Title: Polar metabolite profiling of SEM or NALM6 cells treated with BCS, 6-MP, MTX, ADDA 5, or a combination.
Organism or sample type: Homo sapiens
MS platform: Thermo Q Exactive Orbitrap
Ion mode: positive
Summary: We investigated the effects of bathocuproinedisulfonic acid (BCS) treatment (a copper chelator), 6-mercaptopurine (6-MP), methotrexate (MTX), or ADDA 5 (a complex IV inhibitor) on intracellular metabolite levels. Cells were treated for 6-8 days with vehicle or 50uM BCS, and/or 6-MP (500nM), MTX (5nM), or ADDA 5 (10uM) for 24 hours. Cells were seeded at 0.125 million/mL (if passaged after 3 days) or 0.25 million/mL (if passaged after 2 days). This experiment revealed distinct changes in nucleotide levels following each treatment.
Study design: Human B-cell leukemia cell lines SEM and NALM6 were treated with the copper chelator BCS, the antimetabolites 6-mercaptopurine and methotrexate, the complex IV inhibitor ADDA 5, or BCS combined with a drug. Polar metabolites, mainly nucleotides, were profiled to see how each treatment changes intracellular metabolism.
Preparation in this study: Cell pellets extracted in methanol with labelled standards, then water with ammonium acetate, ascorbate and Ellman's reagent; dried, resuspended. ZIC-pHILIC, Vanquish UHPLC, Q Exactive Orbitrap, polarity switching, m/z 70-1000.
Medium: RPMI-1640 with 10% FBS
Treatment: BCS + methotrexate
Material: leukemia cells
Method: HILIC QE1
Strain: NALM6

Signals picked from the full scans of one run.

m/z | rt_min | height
508.072 | 8.78 | 8.1e6
527.051 | 8.78 | 2.6e6
306.075 | 8.78 | 2.2e6
505.069 | 8.81 | 6.3e7
560.078 | 8.81 | 1.0e6
477.080 | 8.83 | 2.6e7
459.070 | 8.83 | 5.1e6
180.065 | 8.83 | 2.2e6
649.094 | 8.83 | 1.8e6
415.080 | 8.83 | 1.7e6
433.091 | 8.83 | 1.5e6
308.090 | 8.83 | 1.5e6
345.034 | 8.83 | 1.3e6
234.097 | 8.83 | 1.1e6
173.021 | 8.86 | 1.1e7
196.060 | 8.86 | 4.7e6
98.984 | 8.86 | 4.2e6
321.092 | 8.86 | 2.8e6
140.010 | 8.86 | 2.6e6
293.097 | 8.86 | 2.6e6
216.086 | 8.86 | 2.5e6
195.003 | 8.86 | 2.0e6
329.061 | 8.86 | 1.5e6
214.071 | 8.86 | 1.4e6
419.081 | 8.86 | 1.3e6
397.069 | 8.86 | 9.6e5
166.071 | 8.89 | 6.0e7
162.055 | 8.91 | 2.7e6
125.090 | 8.94 | 4.9e6
212.095 | 8.94 | 2.0e6
250.092 | 8.97 | 5.6e6
275.087 | 8.97 | 2.0e6
166.071 | 9.05 | 1.6e8
428.036 | 9.07 | 3.3e6
320.108 | 9.07 | 2.7e6
166.071 | 9.15 | 1.9e8
120.065 | 9.18 | 5.6e6
166.065 | 9.18 | 1.4e6
166.063 | 9.18 | 1.3e6
128.034 | 9.18 | 1.0e6
253.104 | 9.21 | 1.2e6
402.087 | 9.26 | 1.3e6
258.060 | 9.26 | 9.6e5
131.034 | 9.31 | 1.2e6
210.060 | 9.37 | 3.2e6
192.050 | 9.37 | 1.8e6
350.071 | 9.37 | 1.7e6
112.039 | 9.39 | 2.6e6
137.045 | 9.39 | 2.0e6
100.063 | 9.39 | 1.1e6
291.082 | 9.39 | 1.1e6
349.054 | 9.42 | 2.9e6
204.050 | 9.45 | 2.1e6
191.066 | 9.48 | 2.1e6
263.123 | 9.50 | 2.7e6
314.108 | 9.58 | 1.1e6
335.073 | 9.66 | 1.2e6
347.072 | 9.85 | 3.3e6
369.054 | 9.85 | 1.4e6
124.087 | 10.02 | 8.6e7
340.087 | 10.02 | 4.5e6
210.060 | 10.12 | 4.4e6
136.061 | 10.18 | 2.4e6
508.002 | 10.26 | 1.1e7
344.108 | 10.26 | 1.1e6
348.070 | 10.26 | 1.1e6
428.036 | 10.26 | 9.7e5
177.050 | 10.39 | 7.0e6
134.044 | 10.39 | 4.6e6
159.040 | 10.39 | 1.1e6
199.032 | 10.42 | 3.0e6
362.119 | 10.45 | 1.8e6
364.098 | 10.85 | 3.3e6
236.124 | 10.85 | 1.0e6
156.076 | 10.93 | 1.3e6
165.088 | 10.93 | 1.1e6
156.990 | 10.93 | 1.0e6
139.988 | 11.15 | 2.6e6
169.977 | 11.15 | 2.4e6
100.063 | 11.15 | 1.3e6
181.014 | 11.15 | 1.2e6
141.983 | 11.15 | 1.0e6
180.086 | 11.26 | 5.1e6
162.076 | 11.34 | 4.5e6
136.062 | 11.42 | 1.8e6
99.079 | 11.48 | 1.0e6
322.992 | 11.59 | 1.3e6
136.062 | 11.86 | 1.5e6
306.093 | 11.89 | 3.9e6
328.075 | 11.89 | 2.8e6
263.087 | 11.89 | 1.4e6
125.090 | 12.02 | 3.2e6
124.087 | 12.16 | 3.6e7
136.062 | 12.29 | 1.3e6
125.090 | 12.32 | 2.1e6
523.997 | 12.35 | 1.4e6
363.055 | 12.35 | 9.9e5
184.108 | 12.46 | 1.2e6
136.062 | 12.49 | 1.3e6
124.087 | 12.76 | 4.5e7
99.079 | 12.76 | 1.1e6
98.071 | 12.90 | 2.3e6
136.062 | 12.90 | 1.2e6
98.071 | 13.09 | 2.4e6
99.079 | 13.09 | 1.1e6
125.090 | 13.12 | 1.1e6
125.090 | 13.22 | 3.7e6
344.058 | 13.22 | 2.0e6
136.062 | 13.22 | 1.1e6
322.076 | 13.25 | 2.6e6
147.112 | 13.33 | 1.1e6
155.127 | 13.36 | 9.9e5
136.062 | 13.55 | 1.1e6
175.119 | 13.88 | 3.1e7
124.087 | 13.99 | 6.0e7
185.127 | 13.99 | 5.4e6
98.071 | 13.99 | 2.4e6
136.062 | 13.99 | 1.0e6
99.079 | 14.02 | 1.2e6
125.090 | 14.13 | 2.5e6
124.087 | 14.29 | 4.3e7
99.079 | 14.35 | 1.4e6
98.071 | 14.70 | 1.6e6
136.062 | 14.73 | 1.0e6
118.086 | 15.14 | 4.2e6
136.062 | 15.14 | 9.8e5
101.071 | 15.20 | 2.3e6
125.090 | 15.22 | 2.5e6
124.087 | 15.91 | 4.5e7
125.090 | 16.05 | 1.8e6
146.165 | 16.46 | 1.6e6
163.071 | 16.87 | 1.1e6
165.087 | 17.20 | 2.9e6
165.087 | 17.31 | 5.5e6
165.087 | 17.42 | 7.0e6
